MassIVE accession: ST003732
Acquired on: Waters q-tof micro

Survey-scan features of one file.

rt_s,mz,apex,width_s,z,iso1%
32,239.107,1.7e4,2,-,-
34,246.171,1.6e4,3,1,18
34,104.108,4.3e4,2,1,7
34,153.139,1.3e4,2,1,12
35,123.056,3.7e4,2,1,7
36,114.092,2.0e4,2,1,8
37,485.360,1.4e4,3,1,33
39,171.150,1.2e4,3,1,12
42,384.773,2.9e4,3,2,48
48,304.301,1.4e4,3,1,23
51,691.257,1.8e4,3,-,-
51,670.327,2.6e4,3,1,34
54,149.024,2.3e4,4,1,10
56,489.228,1.5e4,3,1,36
63,326.379,1.5e4,3,-,-
63,242.285,1.4e4,3,1,19
67,400.343,2.2e4,3,1,26
67,284.333,2.2e4,3,1,24
69,426.358,2.6e4,3,1,28
71,496.340,3.9e4,3,1,29
72,402.358,1.3e4,3,1,25
73,522.355,2.1e4,3,1,26
73,637.304,1.7e5,3,1,35
73,682.361,7.1e4,4,1,37
73,654.331,6.5e4,3,1,38
73,695.359,2.4e4,4,1,42
73,659.287,2.4e4,4,1,34
74,675.261,2.7e4,6,1,38
85,563.419,1.3e6,3,1,29
85,184.074,1.4e5,3,1,6
85,1147.813,3.6e4,3,1,68
85,1125.831,1.9e4,2,1,60
85,585.401,1.1e5,5,1,31
87,601.374,3.1e4,6,-,-
94,524.370,2.6e4,3,1,34
97,228.196,1.8e4,3,1,16
97,424.283,1.4e4,4,1,27
97,408.309,1.4e4,3,1,22
97,175.149,1.3e4,3,1,15
103,228.196,1.3e4,3,-,-
108,538.386,2.2e4,3,1,32
133,413.267,4.7e4,3,1,25
133,429.240,3.5e4,3,1,25
133,149.024,7.0e4,3,1,9
133,391.284,2.4e4,3,1,28
135,401.342,1.8e4,3,1,31
147,955.570,1.7e4,3,1,59
162,338.342,3.9e5,3,1,23
162,675.676,7.3e4,2,1,52
162,321.316,3.5e4,3,1,25
162,360.324,2.4e4,3,1,27
165,722.533,1.3e4,3,1,40
179,750.566,4.3e4,3,1,42
181,748.551,1.6e4,3,1,49
183,776.582,6.0e4,3,1,48
193,778.541,2.5e4,4,1,49
193,878.572,1.5e4,2,1,49
196,636.498,4.1e4,3,1,37
197,680.525,2.0e4,3,1,44
202,750.566,5.9e4,3,1,43
204,778.541,4.0e4,3,1,50
204,854.572,6.1e4,3,1,60
204,702.509,1.5e4,5,1,40
206,880.588,2.5e4,3,1,61
206,776.579,1.4e4,5,-,-
206,728.523,6.0e4,4,1,46
207,826.537,2.7e4,4,1,48
207,804.554,1.7e5,5,1,50
211,750.565,1.5e4,3,1,47
212,675.545,6.2e4,3,1,42
213,678.508,3.0e5,3,1,39
213,700.491,3.4e4,3,1,46
214,832.577,1.8e4,5,-,-
214,830.570,1.1e5,5,-,-
214,852.555,1.6e4,6,1,48
215,831.574,6.1e4,5,-,-
215,742.481,1.7e4,3,1,44
215,754.539,1.2e5,3,1,46
216,599.504,7.6e4,3,1,44
216,726.506,5.7e4,3,1,43
216,762.508,1.8e4,3,1,54
216,549.489,1.6e4,3,1,37
216,876.561,1.3e4,3,1,52
216,704.523,9.7e5,3,1,39
216,859.534,2.9e4,3,1,53
216,701.559,2.5e5,3,1,44
216,723.542,2.1e4,3,1,42
217,856.586,5.9e4,2,1,57
217,575.504,6.8e4,4,1,39
217,835.534,2.0e4,4,1,46
217,907.532,1.3e4,4,1,51
217,651.532,1.2e4,4,1,42
218,625.520,2.4e5,3,1,45
218,885.549,1.1e5,4,1,51
218,902.576,5.7e4,4,1,52
218,882.600,1.4e4,3,1,64
218,780.554,4.0e5,3,1,46
218,802.537,2.0e4,8,1,51
219,730.539,2.0e6,3,1,41
219,730.812,2.1e4,2,-,-
